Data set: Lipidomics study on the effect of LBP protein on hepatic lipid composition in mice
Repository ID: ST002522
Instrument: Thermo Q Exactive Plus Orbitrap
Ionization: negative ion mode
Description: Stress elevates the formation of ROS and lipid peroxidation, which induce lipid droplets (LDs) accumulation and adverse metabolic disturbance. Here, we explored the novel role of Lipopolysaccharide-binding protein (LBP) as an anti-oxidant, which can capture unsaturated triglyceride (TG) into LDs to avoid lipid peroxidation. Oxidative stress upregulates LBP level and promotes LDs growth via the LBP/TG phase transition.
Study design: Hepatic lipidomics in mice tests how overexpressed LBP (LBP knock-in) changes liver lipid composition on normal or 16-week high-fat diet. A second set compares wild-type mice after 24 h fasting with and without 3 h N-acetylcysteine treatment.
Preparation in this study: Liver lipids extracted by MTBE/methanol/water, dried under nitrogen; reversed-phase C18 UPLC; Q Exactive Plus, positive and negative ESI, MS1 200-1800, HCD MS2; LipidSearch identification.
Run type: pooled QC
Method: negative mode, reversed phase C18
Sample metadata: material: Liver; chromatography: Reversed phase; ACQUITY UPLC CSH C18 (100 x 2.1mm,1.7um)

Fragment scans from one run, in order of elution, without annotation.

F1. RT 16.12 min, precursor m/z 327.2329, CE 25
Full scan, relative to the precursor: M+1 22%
MZ | intensity
75.0076 | 186
229.1956 | 160
283.2440 | 706
301.2169 | 436
327.2294 | 1000

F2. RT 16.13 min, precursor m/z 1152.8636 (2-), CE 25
MZ | intensity
152.9949 | 128
255.2321 | 605
256.2353 | 86
279.2325 | 526
280.2365 | 97
281.2487 | 1000
282.2519 | 161
301.2108 | 147
391.2247 | 224
415.2270 | 116
417.2419 | 62
700.4941 | 71
700.9861 | 116
713.4962 | 112
713.9979 | 198
714.4991 | 60
880.5110 | 51
1241.8438 | 67

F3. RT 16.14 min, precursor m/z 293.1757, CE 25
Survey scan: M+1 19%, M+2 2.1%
MZ | intensity
192.1154 | 21
193.1590 | 328
220.1467 | 155
221.1542 | 731
236.0770 | 22
236.1051 | 1000
236.1325 | 33
249.1860 | 147
293.1768 | 565

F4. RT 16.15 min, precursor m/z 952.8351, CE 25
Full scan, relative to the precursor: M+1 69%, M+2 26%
MZ | intensity
279.2328 | 1000
281.2486 | 57
296.0467 | 48
301.2095 | 129
303.2340 | 47
333.1011 | 46
392.3367 | 49
444.8400 | 51
642.7766 | 47
803.7383 | 57

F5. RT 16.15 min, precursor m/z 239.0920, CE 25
MZ | intensity
151.1118 | 273
195.0999 | 256
195.1384 | 666
223.0285 | 1000
239.0922 | 684

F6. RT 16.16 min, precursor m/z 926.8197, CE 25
MZ | intensity
101.8610 | 300
110.9374 | 296
111.9839 | 333
253.2171 | 324
279.2328 | 590
283.9995 | 269
284.0926 | 386
301.2025 | 1000
301.2455 | 884
435.8228 | 364
568.3033 | 343
725.0141 | 421

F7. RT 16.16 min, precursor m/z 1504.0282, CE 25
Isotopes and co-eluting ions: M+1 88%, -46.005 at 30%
MZ | intensity
78.9578 | 430
98.2677 | 414
152.9951 | 378
273.1693 | 303
279.2331 | 1000
307.2631 | 503
308.9539 | 367
415.2289 | 460
1504.0295 | 683

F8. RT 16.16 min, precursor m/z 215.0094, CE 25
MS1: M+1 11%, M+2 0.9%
MZ | intensity
214.9703 | 5
215.0093 | 1000
215.0585 | 9
215.1273 | 11

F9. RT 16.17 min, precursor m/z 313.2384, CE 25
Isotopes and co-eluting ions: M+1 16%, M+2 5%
MZ | intensity
75.0076 | 1000
91.0209 | 219
93.0006 | 74
229.9877 | 89
255.2324 | 413
269.2137 | 120
313.2387 | 785

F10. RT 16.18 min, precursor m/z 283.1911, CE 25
MZ | intensity
90.9646 | 81
265.1800 | 165
283.1938 | 1000

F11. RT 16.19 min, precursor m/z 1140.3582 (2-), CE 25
MZ | intensity
87.6591 | 102
152.9951 | 106
255.2326 | 306
279.2329 | 812
280.2378 | 139
281.2489 | 1000
282.2521 | 234
391.2260 | 153
415.2267 | 184
417.2415 | 115
439.9309 | 81
713.4947 | 176
725.9967 | 96
726.4957 | 128
726.9927 | 82
1014.6205 | 93
1857.6418 | 80
2139.4773 | 84

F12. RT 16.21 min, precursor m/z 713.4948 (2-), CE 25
MZ | intensity
152.9948 | 167
253.2178 | 37
255.2327 | 453
256.2369 | 58
279.2328 | 518
280.2361 | 58
281.2130 | 36
281.2484 | 1000
282.2515 | 107
283.2641 | 36
301.2283 | 64
307.2649 | 38
391.2260 | 173
415.2234 | 120
417.2424 | 86
581.3672 | 30
713.4977 | 117
1145.7351 | 46

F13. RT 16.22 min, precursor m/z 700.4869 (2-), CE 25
MZ | intensity
77.1266 | 65
86.1156 | 68
87.6566 | 75
98.2738 | 79
113.0441 | 65
152.9949 | 211
255.2328 | 1000
279.2327 | 827
281.2478 | 935
282.2524 | 117
301.2099 | 280
391.2271 | 366
417.2410 | 81
568.3618 | 77
700.4838 | 145
1045.2174 | 80
1098.8932 | 82

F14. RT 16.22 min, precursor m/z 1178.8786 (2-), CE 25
MZ | intensity
87.6595 | 92
110.9401 | 112
112.0274 | 93
152.9939 | 123
255.2320 | 179
279.2325 | 1000
280.2376 | 198
281.2481 | 750
301.2217 | 356
307.2659 | 291
340.2473 | 84
415.2265 | 267
417.2387 | 143
739.0104 | 108
1535.1842 | 113

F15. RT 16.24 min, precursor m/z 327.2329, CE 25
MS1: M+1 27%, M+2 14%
MZ | intensity
75.0073 | 161
191.0997 | 158
229.1944 | 185
283.2425 | 619
301.2335 | 717
327.2280 | 1000

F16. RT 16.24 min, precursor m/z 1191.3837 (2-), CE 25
MZ | intensity
88.8609 | 269
97.4719 | 250
144.8909 | 339
227.6656 | 509
227.6870 | 456
279.2330 | 1000
280.2359 | 352
281.2481 | 826
301.2216 | 322
312.2326 | 344
391.3902 | 256
412.0236 | 320
547.4116 | 261
608.2386 | 340
790.5625 | 285
834.5949 | 353
1911.2023 | 370
2369.5408 | 363

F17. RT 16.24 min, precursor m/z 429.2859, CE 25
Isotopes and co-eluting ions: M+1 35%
MZ | intensity
144.8973 | 493
168.0459 | 415
188.1749 | 502
227.1571 | 1000
277.9985 | 449
301.2315 | 774

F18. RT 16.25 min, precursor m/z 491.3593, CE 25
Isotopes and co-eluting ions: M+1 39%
MZ | intensity
106.1398 | 721
197.7801 | 648
222.7366 | 789
231.4907 | 1000
415.6863 | 801

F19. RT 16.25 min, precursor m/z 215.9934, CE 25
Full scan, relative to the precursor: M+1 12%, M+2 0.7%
MZ | intensity
144.0081 | 18
215.9935 | 1000

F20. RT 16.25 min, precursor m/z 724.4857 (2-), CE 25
MZ | intensity
152.9951 | 98
279.2329 | 1000
280.2365 | 202
281.2483 | 265
282.2523 | 26
415.2259 | 177
416.2290 | 45
417.2394 | 23
724.4893 | 43

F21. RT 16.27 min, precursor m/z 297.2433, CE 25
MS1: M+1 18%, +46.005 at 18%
MZ | intensity
144.8931 | 41
174.0076 | 33
297.2430 | 1000

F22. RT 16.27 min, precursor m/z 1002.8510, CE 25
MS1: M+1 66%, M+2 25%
MZ | intensity
168.0791 | 85
232.2719 | 74
251.8528 | 77
283.2422 | 336
327.2332 | 1000
947.2516 | 87

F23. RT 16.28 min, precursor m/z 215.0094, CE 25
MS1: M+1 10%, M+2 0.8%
MZ | intensity
154.9471 | 6
215.0093 | 1000

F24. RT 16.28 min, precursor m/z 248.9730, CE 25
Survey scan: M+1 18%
MZ | intensity
112.9847 | 8
248.9729 | 1000

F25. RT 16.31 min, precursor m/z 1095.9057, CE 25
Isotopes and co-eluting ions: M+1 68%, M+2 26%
MZ | intensity
78.9578 | 84
84.9709 | 29
115.0975 | 37
168.0421 | 163
197.2231 | 30
217.8583 | 27
255.2330 | 282
301.2002 | 54
301.2366 | 97
309.8976 | 29
323.2754 | 30
394.3653 | 32
410.3254 | 26
616.2137 | 31
751.6208 | 73
753.6257 | 91
779.6442 | 586
1035.8859 | 1000

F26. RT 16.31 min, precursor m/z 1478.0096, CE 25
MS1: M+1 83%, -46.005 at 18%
MZ | intensity
78.9580 | 167
152.9949 | 446
168.0437 | 122
279.2329 | 1000
280.2354 | 103
281.2485 | 264
307.2644 | 181
415.2248 | 354
697.4738 | 135
723.4955 | 162
1478.0116 | 364

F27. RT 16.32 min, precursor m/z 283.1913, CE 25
MZ | intensity
88.0852 | 87
91.0792 | 82
100.8708 | 87
215.0079 | 127
239.2018 | 148
265.1810 | 222
283.1936 | 1000

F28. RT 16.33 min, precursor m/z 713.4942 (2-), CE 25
MZ | intensity
75.9710 | 34
110.9349 | 47
133.8624 | 35
133.8933 | 48
152.9946 | 141
255.2328 | 343
256.2329 | 44
279.2330 | 495
280.2347 | 65
281.2484 | 1000
282.2513 | 100
301.2148 | 225
391.2260 | 130
415.2244 | 117
417.2407 | 91
713.4898 | 100
736.7890 | 50
1037.4707 | 43

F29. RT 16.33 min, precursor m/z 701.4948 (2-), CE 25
MZ | intensity
144.9052 | 38
152.9947 | 118
217.1579 | 34
255.2325 | 642
256.2355 | 63
279.2308 | 44
281.2485 | 1000
282.2510 | 91
301.2333 | 108
391.2247 | 277
392.2288 | 39
417.2425 | 71
510.7884 | 39
545.8367 | 35
592.0021 | 35
701.4900 | 95
729.5161 | 48
1172.3505 | 37

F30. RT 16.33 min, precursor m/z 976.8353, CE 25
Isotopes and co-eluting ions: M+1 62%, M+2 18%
MZ | intensity
218.9845 | 221
254.3112 | 197
283.2439 | 224
301.2135 | 687
327.2342 | 1000
556.1906 | 208

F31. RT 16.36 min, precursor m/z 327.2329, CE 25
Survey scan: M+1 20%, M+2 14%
MZ | intensity
151.8649 | 131
235.1621 | 138
269.2143 | 124
283.2416 | 656
293.2767 | 145
301.2058 | 232
301.2426 | 245
327.2302 | 1000

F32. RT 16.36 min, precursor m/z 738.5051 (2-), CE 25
MZ | intensity
152.9951 | 102
162.9114 | 67
255.2331 | 248
255.5074 | 66
279.2329 | 1000
279.2656 | 64
280.2362 | 215
281.2486 | 383
301.2301 | 201
303.2330 | 799
307.2642 | 316
309.2790 | 83
415.2256 | 210
452.2780 | 115
649.0781 | 64
738.5099 | 461
1074.5065 | 65
1145.7960 | 73

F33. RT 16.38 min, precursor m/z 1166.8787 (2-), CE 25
MZ | intensity
140.9377 | 69
152.9957 | 130
255.2327 | 427
256.2359 | 108
279.2333 | 262
281.2480 | 1000
281.2803 | 75
282.2522 | 157
301.2322 | 224
391.2263 | 167
417.2384 | 92
700.5529 | 69
701.4921 | 93
702.0042 | 140
1121.7498 | 78
1440.8267 | 73
1612.6449 | 74
1949.7661 | 71

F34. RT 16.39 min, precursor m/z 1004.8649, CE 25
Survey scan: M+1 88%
MZ | intensity
144.8912 | 626
242.1925 | 475
301.2108 | 1000
301.2448 | 739
317.7191 | 451
327.2320 | 862
329.2483 | 764
412.0343 | 422
500.3053 | 456
603.5453 | 446
671.1457 | 465
717.4508 | 490
973.8831 | 512

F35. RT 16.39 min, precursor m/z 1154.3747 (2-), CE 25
MZ | intensity
187.0354 | 95
237.9828 | 93
241.8203 | 98
255.2332 | 587
256.2382 | 122
279.2343 | 141
281.2483 | 1000
282.2510 | 172
301.2018 | 190
301.2414 | 212
391.2248 | 282
417.2423 | 91
520.3751 | 92
701.4869 | 108
865.8904 | 105
1131.7800 | 96
1306.2140 | 106
2211.4463 | 116

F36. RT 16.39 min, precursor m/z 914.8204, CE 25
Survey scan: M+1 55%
MZ | intensity
81.0902 | 531
84.8852 | 529
120.0526 | 427
140.9416 | 488
233.0650 | 543
301.2078 | 1000
388.9358 | 560
616.5151 | 495
717.6191 | 652
838.9585 | 557

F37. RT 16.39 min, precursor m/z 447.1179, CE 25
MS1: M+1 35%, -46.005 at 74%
MZ | intensity
82.1060 | 920
82.8891 | 835
192.0333 | 812
205.9579 | 832
217.9436 | 793
265.9319 | 1000
297.3199 | 911
312.6809 | 890

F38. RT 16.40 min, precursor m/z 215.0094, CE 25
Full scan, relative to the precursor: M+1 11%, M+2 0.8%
MZ | intensity
214.9596 | 7
215.0093 | 1000
215.0573 | 6
215.1277 | 11

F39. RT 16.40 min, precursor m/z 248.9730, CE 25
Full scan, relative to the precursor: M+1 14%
MZ | intensity
112.9846 | 18
248.9730 | 1000

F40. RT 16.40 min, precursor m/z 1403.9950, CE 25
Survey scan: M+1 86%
MZ | intensity
78.9580 | 234
96.9686 | 46
152.9949 | 421
156.0009 | 34
255.2325 | 1000
255.2622 | 48
281.2482 | 488
301.2318 | 73
313.1525 | 33
391.2254 | 491
392.2269 | 29
409.2358 | 201
417.2413 | 91
435.2544 | 32
673.4822 | 711
729.5056 | 100
809.4771 | 76
1403.9956 | 589

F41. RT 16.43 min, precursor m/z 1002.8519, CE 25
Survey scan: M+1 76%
MZ | intensity
185.1653 | 165
191.8195 | 166
211.8500 | 161
270.2736 | 156
283.2430 | 346
301.2252 | 663
327.2321 | 1000
361.9450 | 169
746.8215 | 184
840.7641 | 181

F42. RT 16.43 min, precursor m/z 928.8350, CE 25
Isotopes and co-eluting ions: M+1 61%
MZ | intensity
152.1544 | 57
212.1856 | 68
253.2168 | 394
255.2328 | 1000
281.2472 | 215
407.2448 | 68
407.6606 | 58
610.8246 | 77

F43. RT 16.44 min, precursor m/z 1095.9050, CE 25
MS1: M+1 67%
MZ | intensity
102.9936 | 107
255.2335 | 164
281.2449 | 148
344.2813 | 130
738.1442 | 118
753.6362 | 207
779.6434 | 217
1035.8865 | 1000

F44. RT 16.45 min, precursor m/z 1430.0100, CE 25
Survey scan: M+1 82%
MZ | intensity
78.9578 | 399
152.9949 | 779
255.2334 | 1000
279.2329 | 261
280.2357 | 106
281.2484 | 692
283.2628 | 260
301.2195 | 316
307.2647 | 132
367.1742 | 100
377.9337 | 96
391.2244 | 602
409.2344 | 213
417.2408 | 187
673.4814 | 371
698.4794 | 122
699.4989 | 486
1430.0066 | 790

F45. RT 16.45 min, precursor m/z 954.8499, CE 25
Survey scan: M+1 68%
MZ | intensity
87.0505 | 52
182.1180 | 58
279.2324 | 427
281.2480 | 1000
918.9198 | 72

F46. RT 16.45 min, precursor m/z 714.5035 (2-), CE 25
MZ | intensity
152.9953 | 181
214.8219 | 80
255.2331 | 761
256.2362 | 91
279.2332 | 760
281.2480 | 1000
282.2515 | 191
283.2630 | 156
301.2112 | 405
307.2647 | 244
355.7860 | 85
391.2272 | 200
714.5067 | 239
814.4872 | 94
875.3702 | 95
995.2153 | 109
1191.7329 | 87
1222.6174 | 92

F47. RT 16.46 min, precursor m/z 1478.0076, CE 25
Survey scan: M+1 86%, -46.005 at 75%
MZ | intensity
78.9576 | 149
126.0256 | 93
152.9945 | 444
157.0916 | 114
228.9320 | 98
279.2324 | 1000
281.2466 | 227
301.2125 | 413
307.2658 | 223
415.2233 | 413
697.4761 | 135
723.4923 | 134
787.5397 | 115
1121.0247 | 120
1478.0027 | 639

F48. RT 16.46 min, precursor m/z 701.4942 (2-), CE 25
MZ | intensity
102.3707 | 55
152.9949 | 121
157.8913 | 51
223.7372 | 51
224.9420 | 49
250.2865 | 51
255.2327 | 638
256.2363 | 56
281.2482 | 1000
282.2523 | 96
286.8306 | 50
301.2130 | 94
346.6868 | 58
391.2241 | 275
417.2405 | 98
631.9074 | 52
701.4968 | 108
1121.7234 | 55

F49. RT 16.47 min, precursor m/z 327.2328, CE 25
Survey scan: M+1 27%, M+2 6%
MZ | intensity
75.0078 | 256
184.9744 | 232
228.1235 | 430
229.1947 | 237
283.2434 | 1000
301.2280 | 299

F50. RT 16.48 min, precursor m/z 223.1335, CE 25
MZ | intensity
145.8935 | 93
146.8976 | 332
161.8851 | 441
162.8925 | 1000
179.0715 | 139
179.1072 | 264
181.1234 | 263
190.8876 | 804
197.0602 | 89
223.1332 | 895

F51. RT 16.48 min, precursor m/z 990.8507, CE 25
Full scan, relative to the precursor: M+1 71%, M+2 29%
MZ | intensity
76.9062 | 66
110.9383 | 74
118.8585 | 76
283.2442 | 299
301.2281 | 288
327.2322 | 1000
902.0431 | 92

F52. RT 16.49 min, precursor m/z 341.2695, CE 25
MZ | intensity
75.0076 | 1000
89.0230 | 320
101.0231 | 247
119.0337 | 208
179.0560 | 288
239.0417 | 230
281.0875 | 362
283.2629 | 392
297.2440 | 438
299.0981 | 174
301.2246 | 173
341.2708 | 216

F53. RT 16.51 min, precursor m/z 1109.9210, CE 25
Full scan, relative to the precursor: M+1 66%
MZ | intensity
168.0453 | 116
195.1065 | 114
208.1055 | 133
281.2504 | 251
301.2370 | 158
767.6467 | 573
1049.9037 | 1000

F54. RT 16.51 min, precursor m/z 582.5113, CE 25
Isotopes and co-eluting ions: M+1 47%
MZ | intensity
88.0276 | 861
186.1783 | 787
345.3799 | 1000
545.9262 | 962

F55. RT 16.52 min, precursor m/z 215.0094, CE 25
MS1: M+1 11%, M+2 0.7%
MZ | intensity
214.9611 | 6
214.9703 | 5
215.0093 | 1000
215.0484 | 5
215.0585 | 9
215.1273 | 11

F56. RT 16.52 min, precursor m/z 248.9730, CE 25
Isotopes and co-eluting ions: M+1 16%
MZ | intensity
112.9845 | 17
248.9728 | 1000

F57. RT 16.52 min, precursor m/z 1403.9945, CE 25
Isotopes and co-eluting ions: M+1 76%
MZ | intensity
78.9579 | 330
110.9296 | 69
152.9952 | 367
168.0372 | 70
220.1635 | 66
233.2848 | 65
255.2325 | 1000
281.2483 | 470
391.2261 | 564
409.2365 | 271
417.2406 | 130
447.1537 | 67
457.9007 | 64
572.8307 | 62
673.4805 | 637
867.7694 | 70
1403.9829 | 473

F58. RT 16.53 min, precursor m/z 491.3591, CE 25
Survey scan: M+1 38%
MZ | intensity
152.9413 | 743
282.9811 | 672
301.2307 | 1000
452.1625 | 716

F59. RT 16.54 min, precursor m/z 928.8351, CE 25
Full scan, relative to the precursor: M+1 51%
MZ | intensity
279.2323 | 1000
301.2113 | 354
301.2469 | 139
706.8316 | 142

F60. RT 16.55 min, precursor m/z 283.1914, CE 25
MZ | intensity
234.2878 | 114
265.1797 | 225
283.1940 | 1000
